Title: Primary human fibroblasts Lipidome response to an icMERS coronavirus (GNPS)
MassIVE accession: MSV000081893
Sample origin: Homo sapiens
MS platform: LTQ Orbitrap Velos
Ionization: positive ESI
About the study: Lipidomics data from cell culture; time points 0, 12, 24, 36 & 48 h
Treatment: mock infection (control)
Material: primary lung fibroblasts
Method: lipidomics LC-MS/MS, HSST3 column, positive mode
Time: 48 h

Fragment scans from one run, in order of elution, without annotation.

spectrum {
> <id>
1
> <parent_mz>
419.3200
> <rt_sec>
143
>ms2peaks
	85.1023 : 29
	127.0737 : 88
	149.0829 : 12
	242.2012 : 10
	251.1823 : 13
	265.2243 : 13
	275.1725 : 93
	287.1920 : 11
	293.2601 : 33
	318.0282 : 10
	321.1348 : 27
	345.2766 : 11
	358.9958 : 24
	361.1985 : 20
	363.1921 : 9
	373.3632 : 11
	375.1950 : 10
	378.6549 : 27
	383.1987 : 13
	401.2383 : 94
	402.3618 : 100
	410.8709 : 11
}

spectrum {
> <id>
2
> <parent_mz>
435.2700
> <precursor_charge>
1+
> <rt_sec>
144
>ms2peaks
	189.1343 : 7
	211.0424 : 16
	247.8732 : 8
	269.0892 : 7
	308.9216 : 13
	320.9906 : 60
	321.9701 : 9
	322.9189 : 100
	324.9782 : 42
	335.2527 : 12
	337.1284 : 23
	339.0453 : 7
	347.2134 : 8
	372.2356 : 13
	373.1640 : 8
	375.3159 : 9
	377.3044 : 19
	391.0452 : 11
	399.2780 : 14
	400.1716 : 7
	417.3581 : 73
	418.1702 : 14
}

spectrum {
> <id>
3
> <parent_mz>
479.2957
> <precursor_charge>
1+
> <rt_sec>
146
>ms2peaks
	156.0572 : 8
	207.1833 : 8
	281.1431 : 6
	307.2017 : 8
	333.2933 : 7
	349.2121 : 9
	381.0496 : 11
	382.2001 : 10
	391.1584 : 12
	399.1546 : 8
	400.0207 : 12
	403.4106 : 6
	405.3342 : 11
	416.0912 : 21
	420.0872 : 10
	421.4042 : 20
	433.2542 : 14
	435.3011 : 12
	443.3690 : 22
	444.2633 : 18
	461.2885 : 100
	462.2148 : 44
}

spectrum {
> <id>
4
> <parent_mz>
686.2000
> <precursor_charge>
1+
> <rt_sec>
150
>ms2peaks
	149.0445 : 53
	221.0842 : 48
	223.0794 : 18
	225.0421 : 42
	227.0384 : 14
	239.0943 : 23
	281.0492 : 12
	285.0081 : 21
	287.0063 : 14
	299.0605 : 18
	341.0167 : 42
	342.0177 : 22
	343.0144 : 50
	355.0686 : 54
	356.0690 : 25
	357.0663 : 56
	359.0273 : 85
	360.0274 : 50
	361.0250 : 100
	429.0891 : 21
	430.0867 : 15
	431.0860 : 36
}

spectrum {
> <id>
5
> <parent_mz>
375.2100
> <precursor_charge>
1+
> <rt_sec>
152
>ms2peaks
	189.9695 : 3
	255.1984 : 4
	265.2184 : 9
	270.2086 : 3
	271.0506 : 4
	274.1519 : 3
	286.0581 : 4
	296.0730 : 4
	298.1277 : 6
	299.2268 : 6
	300.3145 : 5
	312.1680 : 4
	314.1599 : 3
	315.3417 : 4
	330.2373 : 8
	331.1858 : 100
	333.9652 : 8
	339.1877 : 6
	340.3007 : 4
	347.1817 : 3
	357.2578 : 74
	358.2805 : 42
}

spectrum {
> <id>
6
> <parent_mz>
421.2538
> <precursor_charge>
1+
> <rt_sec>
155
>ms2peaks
	209.2495 : 3
	226.0187 : 4
	318.1341 : 3
	333.2899 : 4
	339.1428 : 4
	347.2213 : 4
	348.6834 : 7
	361.2682 : 4
	375.3936 : 6
	376.3139 : 6
	377.1996 : 11
	385.3228 : 12
	386.1212 : 8
	387.1559 : 4
	397.9299 : 5
	403.2758 : 100
	404.3051 : 26
	409.8022 : 3
	413.3036 : 8
}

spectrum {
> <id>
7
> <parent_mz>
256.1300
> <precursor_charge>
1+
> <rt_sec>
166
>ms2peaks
	156.1380 : 12
	174.1485 : 100
	256.1306 : 23
}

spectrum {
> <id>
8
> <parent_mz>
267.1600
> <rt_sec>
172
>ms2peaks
	123.0636 : 7
	136.0135 : 28
	149.1815 : 5
	165.1295 : 6
	169.0913 : 17
	179.1359 : 4
	183.1572 : 6
	191.0858 : 5
	193.1661 : 5
	197.1826 : 6
	203.2326 : 12
	205.1628 : 11
	207.1521 : 34
	209.1554 : 9
	211.1364 : 6
	221.1791 : 38
	223.1996 : 4
	225.1032 : 4
	231.1777 : 16
	235.2755 : 4
	239.1817 : 10
	249.1621 : 100
}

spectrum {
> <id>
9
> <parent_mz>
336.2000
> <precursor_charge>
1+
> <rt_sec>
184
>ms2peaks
	97.0542 : 18
	99.0425 : 8
	101.0096 : 23
	113.0994 : 8
	115.0130 : 22
	123.0406 : 24
	131.0063 : 10
	139.0324 : 16
	141.1023 : 7
	157.1543 : 7
	169.0947 : 64
	173.1464 : 8
	201.0762 : 15
	222.1668 : 10
	251.1317 : 52
	261.1090 : 10
	290.2271 : 8
	291.1750 : 9
	300.3286 : 13
	301.1844 : 44
	318.2064 : 100
	319.2044 : 91
}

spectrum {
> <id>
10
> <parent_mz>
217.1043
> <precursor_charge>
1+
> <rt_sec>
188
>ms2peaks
	83.0116 : 34
	97.0875 : 5
	98.0355 : 100
	111.0755 : 9
	113.0432 : 56
	113.9303 : 5
	123.0369 : 6
	134.8714 : 11
	138.0713 : 44
	154.0666 : 6
	155.1354 : 50
	156.0490 : 80
	156.8810 : 4
	170.1365 : 6
	172.0933 : 37
	173.1180 : 9
	185.0366 : 6
	187.1020 : 61
	189.1310 : 6
	198.1104 : 5
	199.0779 : 39
	200.0783 : 19
}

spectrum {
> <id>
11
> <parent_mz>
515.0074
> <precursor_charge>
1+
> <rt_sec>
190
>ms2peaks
	104.9922 : 36
	186.9949 : 100
	268.9979 : 54
}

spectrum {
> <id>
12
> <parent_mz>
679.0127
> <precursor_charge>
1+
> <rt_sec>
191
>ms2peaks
	104.9921 : 11
	186.9950 : 44
	268.9980 : 100
}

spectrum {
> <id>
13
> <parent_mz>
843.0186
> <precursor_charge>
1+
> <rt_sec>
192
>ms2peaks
	515.0354 : 30
	597.0587 : 8
	679.0095 : 100
	760.4216 : 3
	761.1028 : 38
}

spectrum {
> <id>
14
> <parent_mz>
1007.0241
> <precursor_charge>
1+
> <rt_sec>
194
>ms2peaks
	399.2035 : 5
	515.0471 : 10
	558.3973 : 5
	599.4761 : 8
	628.4651 : 7
	650.2826 : 5
	676.4550 : 5
	678.7721 : 10
	679.7586 : 9
	761.0968 : 8
	802.5471 : 6
	843.1216 : 100
	912.5262 : 6
	924.4082 : 9
	925.1169 : 24
	944.6632 : 5
	947.5704 : 16
	949.7555 : 6
	963.5975 : 6
	975.1915 : 17
	978.1318 : 8
	989.9629 : 8
}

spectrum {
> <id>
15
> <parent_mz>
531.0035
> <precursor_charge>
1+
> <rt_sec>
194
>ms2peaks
	104.9922 : 19
	120.9660 : 6
	128.9532 : 3
	144.9844 : 27
	186.9949 : 39
	202.9687 : 14
	203.0647 : 7
	226.9874 : 100
	268.9977 : 24
	284.9718 : 4
}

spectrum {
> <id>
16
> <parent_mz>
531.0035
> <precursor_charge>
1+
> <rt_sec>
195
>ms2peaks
	367.0602 : 7
	449.0142 : 20
	457.3322 : 3
	473.0085 : 63
	486.1796 : 6
	487.0717 : 100
}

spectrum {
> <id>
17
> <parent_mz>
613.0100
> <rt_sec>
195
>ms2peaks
	355.0908 : 38
	356.0710 : 47
	357.0281 : 59
	358.1320 : 29
	367.1976 : 7
	383.2797 : 5
	425.2551 : 6
	449.0165 : 14
	465.2550 : 6
	481.2947 : 6
	483.3698 : 10
	525.4447 : 9
	531.0214 : 29
	537.0672 : 6
	539.2351 : 5
	553.1542 : 15
	555.0409 : 58
	568.9968 : 100
	579.2437 : 5
	594.4980 : 6
	595.3820 : 14
	596.2719 : 11
}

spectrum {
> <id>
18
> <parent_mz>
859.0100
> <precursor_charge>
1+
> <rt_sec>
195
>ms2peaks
	90.9159 : 58
	106.9007 : 81
	167.9484 : 60
	246.0558 : 65
	288.9252 : 60
	333.6628 : 73
	348.9617 : 66
	514.9837 : 100
	582.1871 : 59
	678.8719 : 69
	742.1816 : 56
	785.7772 : 61
	785.8307 : 61
	855.4991 : 69
}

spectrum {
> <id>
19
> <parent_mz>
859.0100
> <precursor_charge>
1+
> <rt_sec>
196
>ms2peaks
	254.9392 : 17
	380.4290 : 12
	397.1597 : 15
	487.2919 : 13
	489.2961 : 22
	555.4738 : 24
	563.2824 : 14
	569.3501 : 14
	655.9131 : 14
	685.3444 : 25
	687.4932 : 16
	729.4113 : 32
	771.6537 : 13
	791.6935 : 16
	799.3866 : 22
	801.4813 : 13
	825.6594 : 17
	827.6110 : 21
	829.5503 : 20
	841.3569 : 100
	849.0610 : 17
	852.2084 : 21
}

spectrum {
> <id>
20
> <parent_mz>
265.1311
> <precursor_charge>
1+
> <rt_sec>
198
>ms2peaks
	122.0585 : 100
	128.8978 : 4
	137.1239 : 4
	144.0458 : 57
	191.1652 : 4
	205.1492 : 7
	207.1068 : 5
	209.1508 : 3
	219.2028 : 9
	221.0958 : 12
	229.2747 : 4
	247.1202 : 50
}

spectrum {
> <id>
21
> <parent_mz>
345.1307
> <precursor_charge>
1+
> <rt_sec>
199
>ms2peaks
	122.9911 : 10
	137.0777 : 7
	139.1565 : 4
	153.0582 : 4
	195.1064 : 3
	197.0834 : 16
	199.0253 : 5
	211.0952 : 6
	213.0322 : 29
	255.1700 : 7
	271.0901 : 100
	285.2350 : 9
	327.1715 : 9
	328.1726 : 18
}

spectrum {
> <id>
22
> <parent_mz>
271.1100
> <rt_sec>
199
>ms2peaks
	104.9921 : 2
	123.0413 : 12
	125.0207 : 7
	128.9532 : 21
	132.9869 : 2
	137.0568 : 9
	139.0729 : 1
	140.1430 : 18
	158.1172 : 3
	159.9953 : 1
	171.1247 : 2
	181.0827 : 2
	189.0493 : 2
	197.0778 : 43
	213.0217 : 6
	258.1720 : 1
	271.1132 : 100
}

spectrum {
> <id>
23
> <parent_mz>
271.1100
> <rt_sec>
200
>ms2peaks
	83.0474 : 5
	113.1256 : 4
	122.9993 : 15
	125.0470 : 11
	137.0699 : 24
	139.0709 : 5
	140.1003 : 29
	171.1838 : 14
	181.1572 : 5
	189.0420 : 3
	197.0278 : 100
	211.1548 : 4
	225.2315 : 14
	226.7976 : 4
	235.2056 : 9
	239.2369 : 9
	243.2151 : 3
	253.1641 : 33
	254.1749 : 5
}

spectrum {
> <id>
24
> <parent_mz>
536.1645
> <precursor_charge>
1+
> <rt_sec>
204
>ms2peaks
	147.0652 : 3
	149.0445 : 51
	167.0550 : 12
	221.0838 : 11
	223.0629 : 10
	225.0421 : 4
	239.0944 : 7
	281.0504 : 61
	299.0609 : 100
	326.9645 : 5
	341.0166 : 9
	344.9755 : 20
	359.0276 : 16
	415.0353 : 46
}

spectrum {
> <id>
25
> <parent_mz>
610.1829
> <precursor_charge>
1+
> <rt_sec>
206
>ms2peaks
	149.0445 : 17
	167.0549 : 5
	221.0838 : 25
	239.0944 : 16
	266.9980 : 4
	281.0503 : 13
	285.0088 : 29
	299.0609 : 21
	344.9755 : 4
	355.0691 : 100
	400.9838 : 11
	415.0355 : 9
	418.9941 : 7
}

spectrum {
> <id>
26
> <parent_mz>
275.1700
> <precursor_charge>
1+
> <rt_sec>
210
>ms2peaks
	128.9532 : 100
	149.0418 : 5
	165.0469 : 6
	257.2236 : 10
}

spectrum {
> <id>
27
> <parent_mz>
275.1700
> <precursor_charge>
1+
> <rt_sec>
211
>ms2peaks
	59.0263 : 100
	113.0015 : 5
	185.0633 : 5
	201.1111 : 3
	215.1660 : 7
	217.2221 : 8
	229.0899 : 7
	230.9718 : 9
	233.2686 : 8
	240.1990 : 10
	257.1487 : 60
	258.1745 : 11
}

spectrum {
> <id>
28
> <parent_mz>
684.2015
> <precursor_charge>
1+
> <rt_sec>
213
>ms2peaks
	149.0446 : 28
	167.0548 : 8
	221.0839 : 33
	223.0637 : 7
	225.0424 : 29
	239.0943 : 21
	266.9982 : 3
	281.0505 : 11
	285.0086 : 22
	299.0605 : 14
	341.0169 : 50
	355.0690 : 59
	359.0276 : 100
	400.9836 : 9
	418.9938 : 6
	429.0878 : 34
	475.0019 : 5
}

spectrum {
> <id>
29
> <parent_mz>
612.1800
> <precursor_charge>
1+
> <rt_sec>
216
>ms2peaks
	149.0445 : 26
	167.0550 : 6
	221.0838 : 26
	222.0837 : 6
	223.0804 : 13
	239.0941 : 16
	240.0948 : 5
	241.0916 : 6
	281.0502 : 11
	283.0475 : 9
	285.0089 : 24
	286.0093 : 10
	287.0063 : 19
	299.0609 : 18
	300.0617 : 8
	301.0583 : 16
	355.0690 : 60
	356.0696 : 39
	357.0665 : 100
	402.9815 : 13
	417.0340 : 13
	420.9920 : 8
}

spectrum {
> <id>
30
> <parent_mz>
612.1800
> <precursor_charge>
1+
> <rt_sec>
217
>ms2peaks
	221.0569 : 5
	281.0362 : 4
	283.1231 : 3
	355.0994 : 57
	356.0921 : 37
	357.0580 : 100
	358.0265 : 3
	371.1949 : 4
	373.1025 : 7
	579.1817 : 8
	594.1816 : 10
	595.2412 : 10
}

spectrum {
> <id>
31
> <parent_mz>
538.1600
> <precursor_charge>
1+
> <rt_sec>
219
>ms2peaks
	281.0463 : 8
	282.0053 : 6
	283.0110 : 12
	505.0949 : 44
	520.5101 : 9
	521.1688 : 100
}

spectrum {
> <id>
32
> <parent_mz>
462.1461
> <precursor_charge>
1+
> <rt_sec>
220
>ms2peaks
	395.2965 : 6
	416.3285 : 3
	418.3333 : 3
	429.1268 : 4
	430.3293 : 3
	443.5168 : 3
	444.4218 : 29
	445.1972 : 100
	453.7666 : 11
}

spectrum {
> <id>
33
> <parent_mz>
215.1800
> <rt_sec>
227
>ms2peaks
	58.0785 : 9
	74.0622 : 100
	97.0784 : 46
	99.0989 : 14
	100.0932 : 4
	116.0639 : 20
	121.0561 : 8
	123.0982 : 31
	127.1085 : 6
	138.1109 : 44
	139.1015 : 8
	140.1220 : 6
	155.1217 : 10
	156.1281 : 71
	157.0500 : 9
	159.1500 : 9
	181.1579 : 7
	182.1707 : 21
	183.0803 : 5
	185.2002 : 8
	197.1639 : 20
	198.1577 : 13
}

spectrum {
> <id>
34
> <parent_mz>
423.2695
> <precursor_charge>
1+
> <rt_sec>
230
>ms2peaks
	223.0363 : 12
	239.0890 : 5
	253.2981 : 3
	309.2101 : 3
	329.0869 : 4
	363.2867 : 7
	365.2733 : 10
	391.2943 : 8
	405.2754 : 30
	406.2991 : 4
	414.7632 : 100
	423.2680 : 9
}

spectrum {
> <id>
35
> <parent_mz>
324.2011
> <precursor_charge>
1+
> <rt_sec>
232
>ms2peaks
	123.0800 : 16
	138.1291 : 9
	140.1429 : 100
	148.0136 : 10
	152.1052 : 12
	202.1862 : 11
	208.1553 : 12
	215.1741 : 14
	265.0852 : 10
	277.1895 : 13
	293.1325 : 92
	293.1704 : 43
	296.0592 : 9
	306.1420 : 9
	306.1684 : 18
}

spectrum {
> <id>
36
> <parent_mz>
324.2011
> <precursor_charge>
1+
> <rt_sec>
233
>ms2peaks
	140.1569 : 43
	162.9451 : 11
	226.1544 : 18
	235.1738 : 13
	250.2113 : 10
	252.2012 : 16
	254.2233 : 16
	264.2221 : 9
	265.2303 : 25
	266.1998 : 30
	267.2563 : 23
	280.3407 : 12
	288.2607 : 19
	289.0462 : 26
	292.0711 : 17
	293.2501 : 29
	294.0972 : 11
	296.1689 : 22
	305.2040 : 18
	306.1851 : 100
	307.2331 : 46
	315.3087 : 12
}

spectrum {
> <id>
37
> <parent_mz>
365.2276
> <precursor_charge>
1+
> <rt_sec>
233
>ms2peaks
	100.1213 : 11
	151.0599 : 12
	183.2242 : 17
	195.1797 : 11
	209.1385 : 11
	227.0296 : 13
	233.1210 : 7
	247.2058 : 8
	291.1668 : 12
	302.1949 : 14
	305.1389 : 40
	307.1732 : 41
	308.0788 : 7
	319.2370 : 14
	321.2784 : 13
	329.2304 : 16
	333.2351 : 13
	335.8820 : 8
	346.4266 : 12
	347.2238 : 100
	348.1871 : 15
	365.2303 : 7
}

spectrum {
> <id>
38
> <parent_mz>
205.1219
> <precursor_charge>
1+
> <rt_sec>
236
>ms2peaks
	109.1216 : 3
	123.0387 : 4
	131.0835 : 5
	133.0646 : 5
	145.1114 : 5
	147.0919 : 4
	149.0850 : 16
	159.1034 : 15
	161.1151 : 10
	162.1482 : 4
	163.0462 : 33
	170.1635 : 5
	177.1607 : 39
	187.0695 : 84
	188.0116 : 100
}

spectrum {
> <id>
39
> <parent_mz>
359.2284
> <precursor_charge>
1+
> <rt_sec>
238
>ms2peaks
	123.0414 : 42
	137.0568 : 26
	139.0727 : 7
	143.1174 : 100
	165.0514 : 4
	179.0672 : 7
	181.0827 : 5
	183.1106 : 4
	195.0982 : 3
	197.0776 : 28
	197.1140 : 7
	211.0934 : 43
	255.1189 : 12
	267.1190 : 3
	269.1355 : 5
	271.1114 : 19
	271.1504 : 8
	285.1300 : 18
	327.1751 : 4
}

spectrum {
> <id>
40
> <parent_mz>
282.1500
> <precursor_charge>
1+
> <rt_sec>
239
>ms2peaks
	133.0493 : 46
	133.0856 : 34
	140.1432 : 3
	177.0754 : 35
	177.1118 : 31
	221.1015 : 4
	222.1543 : 5
	265.1276 : 100
	265.1622 : 3
}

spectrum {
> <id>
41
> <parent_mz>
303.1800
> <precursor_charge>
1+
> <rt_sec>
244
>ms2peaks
	123.1113 : 3
	138.1420 : 4
	154.0833 : 4
	171.1464 : 5
	197.1845 : 3
	215.2587 : 5
	216.1849 : 4
	217.1450 : 4
	228.2224 : 5
	229.1667 : 5
	231.1892 : 3
	239.1851 : 10
	243.1093 : 4
	245.1048 : 4
	257.3030 : 16
	268.1345 : 12
	271.1503 : 100
	275.1981 : 4
	285.1845 : 37
	286.1624 : 17
}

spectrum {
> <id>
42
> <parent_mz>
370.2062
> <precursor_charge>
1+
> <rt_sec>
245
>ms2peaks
	89.0412 : 6
	133.0654 : 9
	177.0991 : 17
	221.1184 : 7
	265.1318 : 23
	353.2248 : 100
	353.8489 : 4
}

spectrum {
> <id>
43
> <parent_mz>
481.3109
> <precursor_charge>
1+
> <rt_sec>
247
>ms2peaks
	99.0307 : 5
	123.0368 : 11
	156.9851 : 24
	173.1506 : 4
	181.1128 : 8
	215.1188 : 8
	239.1521 : 5
	353.1891 : 13
	367.2035 : 4
	369.1468 : 63
	387.1845 : 52
	393.2994 : 5
	405.1425 : 52
	407.3802 : 4
	421.2172 : 7
	423.2086 : 24
	448.5123 : 4
	449.3518 : 8
	462.4234 : 4
	463.3961 : 31
	464.2920 : 20
	472.7987 : 100
}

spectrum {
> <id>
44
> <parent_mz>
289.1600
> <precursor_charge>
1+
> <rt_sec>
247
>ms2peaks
	137.0429 : 7
	156.1623 : 10
	171.1673 : 14
	184.1801 : 36
	185.1471 : 20
	188.2174 : 18
	189.0441 : 9
	213.1862 : 12
	215.1415 : 12
	229.1782 : 17
	231.1848 : 9
	232.2604 : 9
	242.2211 : 7
	243.2514 : 11
	247.2841 : 9
	251.1250 : 10
	253.2608 : 16
	254.1567 : 11
	257.1853 : 18
	270.2164 : 12
	271.2117 : 100
	272.1807 : 78
}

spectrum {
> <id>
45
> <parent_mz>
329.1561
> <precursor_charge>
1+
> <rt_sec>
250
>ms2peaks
	123.0249 : 9
	137.0284 : 30
	138.0253 : 4
	165.0592 : 4
	181.0971 : 20
	183.0564 : 33
	195.0911 : 17
	197.0671 : 37
	211.1389 : 3
	237.1296 : 4
	239.0790 : 8
	253.0265 : 5
	255.1257 : 100
	255.8518 : 4
	269.1841 : 6
	271.2153 : 3
	311.1813 : 7
}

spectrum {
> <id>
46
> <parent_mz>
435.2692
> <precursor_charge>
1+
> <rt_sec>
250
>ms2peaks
	98.9840 : 100
	108.8559 : 4
	123.0404 : 6
	167.0618 : 5
	181.0815 : 8
	210.9502 : 17
	212.9458 : 8
	213.1074 : 6
	232.0140 : 4
	255.1202 : 7
	293.1835 : 9
	329.1557 : 11
	348.1380 : 4
}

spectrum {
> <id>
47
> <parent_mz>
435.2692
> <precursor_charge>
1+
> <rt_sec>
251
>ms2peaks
	129.0611 : 11
	187.1031 : 61
	229.1490 : 14
	250.1509 : 10
	272.2651 : 11
	293.1234 : 19
	303.1636 : 16
	321.0395 : 26
	323.0466 : 55
	324.9155 : 27
	329.2184 : 11
	338.3138 : 15
	347.2407 : 10
	359.2423 : 12
	361.1168 : 17
	375.2203 : 21
	377.2118 : 49
	399.2191 : 14
	400.1944 : 15
	403.2951 : 25
	417.3247 : 100
	418.2481 : 16
}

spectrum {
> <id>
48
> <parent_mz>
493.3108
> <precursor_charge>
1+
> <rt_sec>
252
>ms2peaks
	187.0976 : 100
	187.8543 : 6
	212.9126 : 7
	255.1374 : 5
	267.0724 : 6
	287.2245 : 5
	323.2499 : 6
	329.1118 : 6
	345.1597 : 5
	361.2368 : 5
	367.2148 : 7
	383.4178 : 4
	387.2909 : 5
	399.3246 : 11
	417.2426 : 15
	419.2605 : 9
	433.2476 : 6
	435.3116 : 19
	461.3343 : 21
	475.3370 : 36
	481.5898 : 15
	484.6651 : 5
}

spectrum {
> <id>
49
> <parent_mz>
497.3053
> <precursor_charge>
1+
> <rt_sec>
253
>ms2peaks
	151.0724 : 28
	163.0723 : 28
	165.0880 : 13
	195.0984 : 100
	207.0983 : 6
	209.1140 : 4
	227.1245 : 9
	239.1246 : 27
	241.1402 : 6
	271.1508 : 15
}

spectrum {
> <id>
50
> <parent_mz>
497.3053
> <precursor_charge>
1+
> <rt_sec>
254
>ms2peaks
	195.0548 : 10
	227.0305 : 4
	239.0417 : 8
	271.0958 : 27
	315.0960 : 12
	421.3218 : 4
	433.2270 : 9
	439.2651 : 4
	465.2605 : 100
	479.3416 : 5
	488.1833 : 13
	488.8078 : 3
	497.3023 : 6
}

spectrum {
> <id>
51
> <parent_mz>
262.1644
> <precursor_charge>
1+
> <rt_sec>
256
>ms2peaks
	99.0617 : 9
	111.1063 : 14
	113.0605 : 14
	115.1420 : 4
	127.0812 : 20
	131.1189 : 4
	139.1203 : 5
	157.1388 : 5
	167.2095 : 5
	171.1631 : 7
	185.1192 : 16
	188.2427 : 7
	209.2141 : 3
	216.1719 : 6
	217.1435 : 40
	220.2154 : 3
	227.0010 : 100
	230.0601 : 4
	234.2598 : 4
	243.1840 : 8
	244.2244 : 38
	245.1515 : 67
}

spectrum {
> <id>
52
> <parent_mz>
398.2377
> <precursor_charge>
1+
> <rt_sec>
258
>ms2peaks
	97.0669 : 9
	123.0771 : 6
	140.1028 : 12
	141.0874 : 5
	157.1189 : 5
	195.1525 : 5
	265.0643 : 5
	267.0891 : 8
	295.1559 : 21
	309.2378 : 5
	310.2393 : 8
	324.3318 : 7
	325.2675 : 7
	329.1727 : 36
	338.1679 : 17
	340.1508 : 11
	363.1355 : 100
	365.2498 : 6
	366.2433 : 15
	379.2701 : 8
	380.2242 : 65
	381.2898 : 35
}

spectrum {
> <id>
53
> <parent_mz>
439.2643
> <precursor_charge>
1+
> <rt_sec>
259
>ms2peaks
	123.0349 : 14
	193.1804 : 12
	195.2014 : 17
	209.1985 : 12
	251.1139 : 19
	253.1159 : 16
	265.2030 : 16
	267.1515 : 23
	281.1827 : 19
	291.3196 : 12
	307.1534 : 56
	323.2084 : 12
	325.3562 : 14
	339.2761 : 16
	351.2670 : 26
	363.2374 : 23
	365.1643 : 37
	379.2237 : 64
	381.2362 : 54
	407.2863 : 44
	421.2817 : 100
	422.3017 : 18
}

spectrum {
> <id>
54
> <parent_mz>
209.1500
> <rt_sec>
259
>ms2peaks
	127.0725 : 6
	135.0802 : 3
	139.0725 : 100
	163.1115 : 3
	167.1065 : 3
	180.1242 : 5
	209.1507 : 100
}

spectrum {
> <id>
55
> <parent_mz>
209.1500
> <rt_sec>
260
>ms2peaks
	135.0876 : 4
	139.0540 : 100
	149.1060 : 5
	151.0826 : 6
	163.1025 : 5
	167.1468 : 11
	191.1210 : 39
}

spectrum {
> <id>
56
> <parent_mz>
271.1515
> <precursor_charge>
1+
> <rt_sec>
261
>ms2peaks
	113.0595 : 4
	139.0726 : 5
	163.0723 : 18
	165.0880 : 100
	170.0444 : 9
	195.0984 : 59
	197.1142 : 5
	239.1021 : 6
	271.1495 : 38
}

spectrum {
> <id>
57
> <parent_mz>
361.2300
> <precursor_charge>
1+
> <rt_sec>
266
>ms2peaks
	123.1170 : 12
	136.9988 : 24
	155.0583 : 14
	195.0780 : 16
	197.0817 : 33
	211.0828 : 27
	213.0741 : 25
	229.1396 : 29
	255.1006 : 47
	269.2112 : 23
	271.1013 : 28
	273.1744 : 18
	287.1452 : 53
	298.3066 : 15
	301.1508 : 17
	315.2355 : 12
	316.2172 : 25
	325.2198 : 17
	326.2468 : 15
	329.1393 : 35
	343.1779 : 100
	344.1517 : 48
}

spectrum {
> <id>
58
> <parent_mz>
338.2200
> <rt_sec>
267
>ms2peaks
	97.1207 : 15
	99.1187 : 7
	113.0153 : 7
	115.1216 : 33
	123.0783 : 43
	141.1775 : 11
	206.1909 : 14
	215.1977 : 7
	268.2406 : 26
	278.3273 : 12
	280.1296 : 15
	281.2276 : 8
	289.2596 : 8
	292.3579 : 8
	293.3352 : 8
	294.2602 : 7
	302.3207 : 8
	303.1986 : 19
	306.2531 : 17
	309.2925 : 10
	320.2277 : 100
	321.2560 : 46
}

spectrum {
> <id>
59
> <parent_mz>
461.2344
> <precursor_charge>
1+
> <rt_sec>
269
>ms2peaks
	123.0415 : 26
	137.0570 : 26
	138.0649 : 7
	139.0727 : 9
	181.0831 : 40
	183.0623 : 17
	195.0987 : 56
	197.0780 : 15
	197.1144 : 8
	209.1145 : 10
	237.1091 : 6
	237.1456 : 12
	239.1248 : 6
	253.1405 : 17
	255.1196 : 100
	255.1565 : 10
	269.1354 : 36
	269.1713 : 7
	313.1616 : 22
	329.1570 : 29
	387.2010 : 26
	461.2348 : 92
}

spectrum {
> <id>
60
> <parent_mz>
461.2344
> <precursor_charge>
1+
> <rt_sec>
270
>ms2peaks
	123.0075 : 6
	137.0582 : 12
	181.0721 : 20
	183.0419 : 6
	195.1129 : 44
	197.1360 : 15
	209.1453 : 12
	237.1801 : 15
	253.1367 : 17
	255.1617 : 100
	269.1642 : 47
	311.2025 : 6
	313.2104 : 31
	327.2071 : 8
	329.1984 : 48
	369.2534 : 11
	371.3430 : 6
	387.2586 : 93
	401.3671 : 6
	414.4361 : 5
	429.2631 : 13
	443.3209 : 9
}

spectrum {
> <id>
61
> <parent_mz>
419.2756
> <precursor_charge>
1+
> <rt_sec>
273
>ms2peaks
	123.1226 : 12
	137.1380 : 13
	195.1105 : 16
	197.1023 : 33
	211.1775 : 24
	213.1220 : 38
	227.2024 : 21
	255.1455 : 59
	269.1579 : 28
	271.1237 : 56
	287.1562 : 35
	313.3078 : 13
	327.2824 : 23
	329.2627 : 28
	331.2423 : 16
	345.1839 : 100
	361.2660 : 14
	385.2941 : 14
	387.3296 : 36
	389.2787 : 27
	401.3855 : 63
	402.2963 : 21
}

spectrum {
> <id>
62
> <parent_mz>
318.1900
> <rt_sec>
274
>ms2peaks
	97.0947 : 9
	99.0732 : 16
	102.0832 : 39
	103.0789 : 23
	109.0992 : 7
	113.0766 : 9
	115.0912 : 8
	123.0999 : 16
	124.0661 : 7
	125.1126 : 6
	137.0745 : 7
	157.0311 : 33
	185.1871 : 10
	203.1783 : 7
	243.1826 : 10
	255.2427 : 7
	256.2113 : 6
	265.2802 : 7
	273.3368 : 6
	283.1472 : 23
	300.3279 : 31
	301.1560 : 100
}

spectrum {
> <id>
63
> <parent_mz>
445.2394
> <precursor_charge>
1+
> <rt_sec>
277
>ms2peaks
	122.9529 : 6
	137.0174 : 11
	181.0261 : 28
	183.0621 : 9
	195.0641 : 68
	197.1520 : 7
	237.0961 : 12
	239.1132 : 15
	253.1192 : 59
	255.1240 : 10
	267.2102 : 5
	295.1479 : 4
	297.1765 : 6
	311.1871 : 36
	313.1437 : 52
	327.2102 : 5
	353.2979 : 4
	371.2191 : 100
	371.9921 : 4
	385.2502 : 21
	427.2703 : 6
	429.1154 : 34
}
